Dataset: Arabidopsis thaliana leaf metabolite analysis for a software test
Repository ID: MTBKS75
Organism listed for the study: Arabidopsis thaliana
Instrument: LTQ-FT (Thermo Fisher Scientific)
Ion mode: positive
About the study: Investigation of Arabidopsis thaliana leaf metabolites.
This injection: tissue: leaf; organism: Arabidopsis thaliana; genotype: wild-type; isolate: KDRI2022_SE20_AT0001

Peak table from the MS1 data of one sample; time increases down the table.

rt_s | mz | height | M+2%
1599 | 345.682 | 2.1e4 | -
1599 | 345.675 | 1.7e4 | -
1599 | 345.668 | 1.6e4 | -
1599 | 357.165 | 1.5e4 | -
1599 | 354.199 | 1.3e4 | -
1599 | 673.331 | 1.3e4 | -
1599 | 356.659 | 1.3e4 | -
1604 | 271.188 | 1.6e4 | -
1610 | 379.038 | 2.2e4 | 39
1621 | 490.257 | 3.5e4 | -
1621 | 224.186 | 2.2e4 | -
1621 | 539.612 | 1.4e4 | -
1625 | 271.188 | 1.6e4 | -
1627 | 249.206 | 2.0e4 | -
1629 | 708.380 | 6.8e4 | -
1629 | 691.353 | 4.1e4 | -
1629 | 713.335 | 3.1e4 | -
1629 | 708.366 | 1.5e4 | -
1637 | 532.303 | 5.6e4 | -
1639 | 469.354 | 2.9e4 | -
1641 | 540.612 | 1.2e4 | -
1645 | 379.038 | 2.3e4 | 41
1648 | 401.176 | 1.6e4 | -
1650 | 236.184 | 3.0e4 | -
1650 | 463.147 | 1.5e4 | -
1652 | 396.223 | 6.7e4 | -
1652 | 774.412 | 4.1e4 | -
1652 | 401.178 | 2.8e4 | -
1652 | 250.102 | 2.2e4 | -
1652 | 396.219 | 1.9e4 | -
1652 | 249.206 | 1.7e4 | -
1652 | 361.186 | 1.5e4 | -
1658 | 224.186 | 1.7e4 | -
1664 | 710.395 | 1.7e4 | -
1666 | 532.303 | 3.5e4 | -
1670 | 249.206 | 1.8e4 | -
1670 | 625.265 | 1.6e4 | -
1672 | 625.276 | 4.0e4 | -
1675 | 304.641 | 2.5e4 | -
1677 | 843.455 | 2.1e4 | -
1677 | 810.900 | 1.6e4 | -
1679 | 380.032 | 4.9e4 | -
1679 | 379.038 | 2.4e4 | -
1679 | 224.187 | 1.3e4 | -
1681 | 236.184 | 3.5e4 | -
1681 | 576.745 | 3.0e4 | -
1681 | 1136.519 | 1.7e4 | -
1681 | 557.270 | 1.5e4 | -
1683 | 1114.450 | 5.9e4 | 20
1683 | 539.602 | 1.4e4 | -
1684 | 1304.571 | 2.9e4 | -
1684 | 271.188 | 1.7e4 | -
1684 | 470.357 | 1.4e4 | -
1684 | 359.737 | 1.2e4 | -
1686 | 266.233 | 5.2e4 | -
1686 | 249.206 | 1.5e4 | -
1688 | 811.401 | 1.2e4 | -
1692 | 224.186 | 1.8e4 | -
1698 | 266.233 | 5.7e4 | -
1698 | 496.203 | 3.3e4 | -
1698 | 501.158 | 1.7e4 | -
1698 | 380.029 | 1.6e4 | -
1698 | 271.188 | 1.5e4 | -
1698 | 496.196 | 1.4e4 | -
1700 | 380.032 | 4.7e4 | -
1700 | 236.184 | 3.5e4 | -
1700 | 465.689 | 3.2e4 | -
1702 | 708.380 | 2.4e4 | -
1704 | 1304.621 | 9.8e4 | 27
1704 | 469.354 | 3.0e4 | -
1704 | 379.039 | 2.6e4 | -
1704 | 1304.573 | 2.2e4 | -
1704 | 645.255 | 1.5e4 | -
1706 | 740.407 | 8.7e4 | -
1706 | 726.391 | 7.9e4 | -
1706 | 745.362 | 2.9e4 | -
1706 | 731.346 | 2.8e4 | -
1706 | 723.380 | 2.7e4 | -
1706 | 691.354 | 2.3e4 | -
1706 | 726.376 | 2.1e4 | -
1706 | 740.391 | 1.6e4 | -
1706 | 1192.569 | 1.5e4 | -
1706 | 671.787 | 1.3e4 | -
1709 | 631.277 | 3.0e4 | -
1709 | 564.338 | 2.3e4 | -
1709 | 540.612 | 1.6e4 | -
1713 | 550.322 | 3.4e4 | -
1719 | 236.184 | 3.5e4 | -
1719 | 271.188 | 1.8e4 | -
1719 | 359.745 | 1.2e4 | -
1721 | 266.233 | 4.8e4 | -
1723 | 811.401 | 1.2e4 | -
1725 | 224.186 | 1.7e4 | -
1726 | 482.207 | 2.4e4 | -
1726 | 335.061 | 2.3e4 | -
1726 | 946.414 | 1.9e4 | -
1726 | 635.223 | 1.3e4 | -
1731 | 236.184 | 3.6e4 | -
1731 | 378.025 | 2.0e4 | -
1733 | 487.179 | 7.1e4 | -
1733 | 266.233 | 5.0e4 | -
1733 | 482.217 | 4.7e4 | -
1733 | 482.207 | 2.5e4 | -
1733 | 465.197 | 2.4e4 | -
1733 | 224.186 | 1.8e4 | -
1735 | 1146.563 | 1.5e4 | -
1735 | 487.172 | 1.4e4 | -
1741 | 249.206 | 1.6e4 | -
1741 | 1118.558 | 1.4e4 | -
1742 | 266.233 | 5.5e4 | -
1742 | 607.277 | 2.3e4 | -
1744 | 607.255 | 9.9e4 | -
1746 | 928.473 | 3.7e4 | -
1748 | 244.191 | 1.5e4 | -
1748 | 928.453 | 1.5e4 | -
1754 | 235.177 | 3.1e4 | -
1756 | 379.039 | 2.8e4 | -
1756 | 539.607 | 1.3e4 | -
1760 | 1318.637 | 7.7e4 | 28
1760 | 266.233 | 6.4e4 | -
1760 | 236.184 | 3.9e4 | -
1760 | 576.746 | 2.3e4 | -
1760 | 249.206 | 2.1e4 | -
1760 | 557.271 | 1.6e4 | -
1760 | 1318.587 | 1.4e4 | -
1762 | 1114.450 | 6.6e4 | 19
1762 | 1128.523 | 5.0e4 | -
1762 | 1128.464 | 2.3e4 | -
1762 | 224.186 | 1.7e4 | -
1762 | 1136.519 | 1.5e4 | -
1763 | 529.294 | 7.9e4 | -
1763 | 551.275 | 7.5e4 | -
1763 | 661.239 | 6.6e4 | -
1763 | 380.032 | 5.6e4 | -
1763 | 858.429 | 4.3e4 | -
1763 | 664.252 | 3.7e4 | -
1763 | 284.127 | 3.6e4 | -
1763 | 1038.279 | 3.2e4 | -
1763 | 895.405 | 2.8e4 | -
1763 | 511.291 | 2.4e4 | -
1763 | 1036.283 | 2.0e4 | -
1763 | 613.254 | 2.0e4 | -
1763 | 895.370 | 2.0e4 | -
1763 | 273.165 | 1.5e4 | -
1763 | 1137.576 | 1.3e4 | -
1763 | 630.244 | 1.3e4 | -
1765 | 530.284 | 1.7e4 | -
1767 | 934.501 | 1.8e4 | -
1769 | 810.398 | 1.8e4 | -
1769 | 1146.564 | 1.7e4 | -
1769 | 1118.559 | 1.3e4 | -
1771 | 521.251 | 1.5e4 | -
1773 | 266.233 | 4.9e4 | -
1775 | 1082.547 | 3.1e4 | -
1776 | 465.193 | 1.7e4 | -
1778 | 376.028 | 2.2e4 | -
1780 | 482.217 | 9.4e4 | -
1780 | 946.414 | 8.6e4 | -
1780 | 376.035 | 6.0e4 | -
1780 | 482.207 | 5.1e4 | -
1780 | 1318.636 | 4.3e4 | 29
1780 | 951.370 | 4.2e4 | -
1780 | 946.392 | 3.6e4 | -
1780 | 272.589 | 2.5e4 | -
1780 | 487.173 | 2.4e4 | -
1780 | 929.387 | 2.3e4 | -
1780 | 487.162 | 1.9e4 | -
1780 | 549.149 | 1.8e4 | -
1780 | 447.186 | 1.7e4 | -
1780 | 1073.471 | 1.4e4 | -
1780 | 1318.585 | 1.4e4 | -
1782 | 236.184 | 4.3e4 | -
1782 | 509.161 | 1.2e4 | -
1782 | 843.454 | 1.2e4 | -
1784 | 377.042 | 3.4e4 | 87
1792 | 539.613 | 1.2e4 | -
1794 | 546.327 | 5.1e4 | -
1794 | 529.301 | 3.1e4 | -
1794 | 551.283 | 3.0e4 | -
1794 | 546.319 | 1.7e4 | -
1798 | 1220.599 | 1.2e4 | -
1798 | 540.946 | 1.2e4 | -
1800 | 224.186 | 1.7e4 | -
1802 | 1142.535 | 4.1e4 | -
1802 | 1142.478 | 1.7e4 | -
1806 | 744.417 | 7.5e4 | -
1806 | 727.390 | 5.8e4 | -
1806 | 749.372 | 2.8e4 | -
1806 | 249.206 | 2.1e4 | -
1806 | 271.188 | 1.7e4 | -
1806 | 744.402 | 1.5e4 | -
1808 | 379.038 | 2.6e4 | -
1808 | 224.186 | 1.6e4 | -
1810 | 950.497 | 1.5e4 | -
1817 | 379.038 | 2.1e4 | -
1819 | 224.186 | 1.8e4 | -
1819 | 776.407 | 1.4e4 | -
1822 | 236.184 | 3.9e4 | -
1822 | 1142.536 | 3.2e4 | -
1822 | 666.370 | 2.5e4 | -
1822 | 1142.478 | 1.8e4 | -
1826 | 271.188 | 1.7e4 | -
1830 | 249.206 | 1.8e4 | -
1833 | 1159.522 | 2.3e4 | -
1833 | 224.186 | 1.4e4 | -
1835 | 469.354 | 3.6e4 | -
1843 | 377.042 | 3.1e4 | -
1843 | 714.405 | 1.7e4 | -
1843 | 1144.584 | 1.7e4 | -
1845 | 266.233 | 5.3e4 | -
1845 | 1128.522 | 4.3e4 | -
1845 | 660.396 | 2.2e4 | -
1845 | 643.369 | 2.2e4 | -
1845 | 1128.464 | 2.1e4 | -
1847 | 928.452 | 2.3e4 | -
1847 | 470.357 | 1.8e4 | -
1847 | 539.611 | 1.2e4 | -
1847 | 1350.659 | 1.2e4 | -
1849 | 928.474 | 6.1e4 | -
1851 | 1082.547 | 2.7e4 | -
1851 | 942.489 | 2.1e4 | -
1851 | 220.083 | 1.9e4 | -
1853 | 1146.564 | 1.8e4 | -
1855 | 1160.579 | 2.6e4 | -
1857 | 236.184 | 3.9e4 | -
1861 | 760.411 | 7.0e4 | -
1861 | 743.385 | 4.0e4 | -
1863 | 379.038 | 2.1e4 | -
1863 | 496.239 | 2.0e4 | -
1863 | 1119.697 | 1.2e4 | -
1865 | 675.235 | 8.7e4 | 15
1865 | 1050.299 | 2.7e4 | 104
1865 | 909.469 | 2.0e4 | -
1865 | 932.486 | 1.5e4 | -
1865 | 376.043 | 1.3e4 | -
1865 | 912.421 | 1.3e4 | -
1866 | 909.420 | 9.8e4 | -
1868 | 912.440 | 2.7e4 | -
1868 | 337.634 | 2.6e4 | -
1868 | 911.392 | 1.5e4 | -
1870 | 810.415 | 7.8e4 | -
1870 | 377.042 | 3.5e4 | -
1870 | 876.496 | 2.4e4 | -
1870 | 378.040 | 1.5e4 | -
1870 | 249.206 | 1.4e4 | -
1870 | 675.295 | 1.3e4 | -
1872 | 872.445 | 7.3e4 | 17
1872 | 380.032 | 4.8e4 | -
1872 | 379.039 | 2.6e4 | -
1872 | 677.252 | 2.4e4 | -
1872 | 910.471 | 1.4e4 | -
1874 | 909.383 | 4.9e4 | -
1874 | 872.426 | 1.8e4 | -
1875 | 224.186 | 1.5e4 | -
1875 | 922.501 | 1.3e4 | -
1881 | 744.417 | 5.7e4 | -
1881 | 727.390 | 2.9e4 | -
1881 | 749.372 | 2.5e4 | -
1883 | 266.233 | 5.3e4 | -
1887 | 1156.490 | 1.4e4 | -
1889 | 1156.585 | 6.9e4 | 27
1889 | 860.501 | 1.5e4 | -
1891 | 1156.551 | 2.2e4 | -
1891 | 968.487 | 1.8e4 | -
1893 | 271.188 | 1.7e4 | -
1897 | 540.947 | 1.3e4 | -
1899 | 230.248 | 2.1e4 | -
1899 | 578.354 | 1.9e4 | -
1903 | 249.206 | 2.0e4 | -
1905 | 602.245 | 2.6e4 | -
1905 | 376.028 | 2.2e4 | -
1908 | 1156.584 | 5.3e4 | 25
1910 | 461.230 | 2.2e4 | -
1912 | 892.490 | 3.4e4 | -
1912 | 897.446 | 1.9e4 | -
1914 | 934.501 | 2.0e4 | -
1916 | 236.184 | 3.6e4 | -
1916 | 224.186 | 1.5e4 | -
1918 | 1004.544 | 3.3e4 | -
1918 | 379.038 | 2.5e4 | -
1918 | 987.516 | 2.1e4 | -
1918 | 1009.499 | 1.5e4 | -
1918 | 904.490 | 1.5e4 | -
1920 | 266.233 | 5.2e4 | -
1920 | 1159.523 | 4.2e4 | -
1923 | 1159.487 | 1.6e4 | -
1923 | 540.612 | 1.5e4 | -
1925 | 271.188 | 1.5e4 | -
1927 | 742.401 | 3.8e4 | -
1927 | 379.038 | 2.5e4 | -
1927 | 725.374 | 2.4e4 | -
1927 | 760.397 | 1.5e4 | -
1927 | 747.356 | 1.5e4 | -
1927 | 224.186 | 1.4e4 | -
1929 | 760.412 | 5.6e4 | -
1929 | 266.233 | 5.1e4 | -
1929 | 934.502 | 3.3e4 | -
1929 | 743.385 | 2.9e4 | -
1929 | 728.422 | 2.8e4 | -
1929 | 660.395 | 2.3e4 | -
1929 | 765.367 | 1.5e4 | -
1929 | 733.376 | 1.4e4 | -
1932 | 1020.602 | 1.6e4 | -
1932 | 758.396 | 1.2e4 | -
1934 | 470.357 | 1.6e4 | -
1934 | 520.261 | 1.5e4 | -
1937 | 1001.569 | 5.7e4 | 20
1937 | 236.184 | 4.3e4 | -
1937 | 1001.544 | 1.6e4 | -
1937 | 1023.526 | 1.6e4 | -
1939 | 1018.570 | 4.4e4 | -
1939 | 1023.551 | 3.6e4 | -
1939 | 1018.523 | 2.3e4 | -
1939 | 983.558 | 2.1e4 | -
1939 | 249.206 | 1.7e4 | -
1939 | 867.474 | 1.5e4 | -
1941 | 744.417 | 1.5e4 | -
1941 | 611.288 | 1.3e4 | -
1943 | 1158.599 | 1.5e4 | -
1943 | 968.487 | 1.3e4 | -
1945 | 1118.692 | 1.6e4 | -
1945 | 679.369 | 1.3e4 | -
1948 | 811.410 | 4.1e4 | -
1948 | 846.430 | 2.2e4 | -
1948 | 1160.579 | 1.7e4 | -
1948 | 1101.548 | 1.2e4 | -
1950 | 846.449 | 7.5e4 | -
1950 | 851.404 | 3.7e4 | -
1950 | 1096.591 | 3.6e4 | -
1952 | 942.489 | 2.0e4 | -
1954 | 379.039 | 2.8e4 | -
1954 | 224.186 | 1.6e4 | -
1957 | 1041.329 | 1.3e4 | -
1959 | 1387.766 | 2.4e4 | -
1959 | 1041.078 | 1.4e4 | -
1959 | 862.480 | 1.3e4 | -
1961 | 470.357 | 1.8e4 | -
1961 | 1388.768 | 1.8e4 | -
1961 | 1389.102 | 1.2e4 | -
1963 | 733.420 | 1.7e4 | -
1963 | 737.372 | 1.4e4 | -
1968 | 1039.546 | 4.3e4 | -
1968 | 1034.564 | 3.7e4 | -
1968 | 1388.435 | 2.5e4 | -
1968 | 1018.569 | 2.5e4 | -
1968 | 1034.518 | 2.1e4 | -
1968 | 1039.519 | 1.5e4 | -
1968 | 1041.579 | 1.3e4 | -
1970 | 827.443 | 2.4e4 | -
1970 | 425.219 | 1.2e4 | -
1972 | 772.448 | 2.4e4 | -
1972 | 755.422 | 1.6e4 | -
1972 | 860.501 | 1.5e4 | -
1972 | 811.918 | 1.4e4 | -
1972 | 528.259 | 1.3e4 | -
1975 | 1118.724 | 4.4e4 | -
1975 | 811.484 | 4.0e4 | -
1975 | 469.354 | 3.9e4 | -
1975 | 379.039 | 2.8e4 | -
1975 | 843.474 | 1.2e4 | -
1979 | 828.493 | 3.7e4 | -
1979 | 793.473 | 2.8e4 | -
1979 | 828.462 | 2.2e4 | -
1979 | 224.186 | 1.2e4 | -
1981 | 833.467 | 6.2e4 | 17
1981 | 1004.544 | 5.3e4 | -
1981 | 987.518 | 2.5e4 | -
1981 | 1009.500 | 2.5e4 | -
1981 | 833.449 | 1.9e4 | -
1981 | 677.390 | 1.8e4 | -
1981 | 469.348 | 1.3e4 | -
1981 | 1009.474 | 1.2e4 | -
1984 | 1017.565 | 4.0e4 | -
1984 | 1188.610 | 2.2e4 | -
1984 | 1017.539 | 1.9e4 | -
1984 | 1032.576 | 1.2e4 | -
1986 | 744.417 | 5.9e4 | -
1986 | 291.195 | 2.2e4 | -
1986 | 709.380 | 1.8e4 | -
1988 | 732.417 | 4.1e4 | -
1988 | 742.401 | 3.3e4 | -
1988 | 774.427 | 2.9e4 | -
1988 | 725.375 | 2.6e4 | -
1991 | 714.406 | 5.9e4 | -
1991 | 697.380 | 3.8e4 | -
1993 | 719.361 | 2.2e4 | -
1993 | 714.392 | 1.4e4 | -
1999 | 886.479 | 2.8e4 | -
1999 | 843.453 | 1.3e4 | -
2002 | 728.422 | 3.2e4 | -
2002 | 693.385 | 2.0e4 | -
2002 | 733.377 | 1.7e4 | -
2006 | 676.391 | 3.5e4 | -
2008 | 234.098 | 2.5e4 | -
2010 | 1100.558 | 2.6e4 | -
2010 | 890.512 | 2.2e4 | -
2015 | 1050.587 | 2.3e4 | -
2015 | 978.527 | 1.8e4 | -
2017 | 1036.607 | 3.0e4 | -
2017 | 1041.562 | 1.2e4 | -
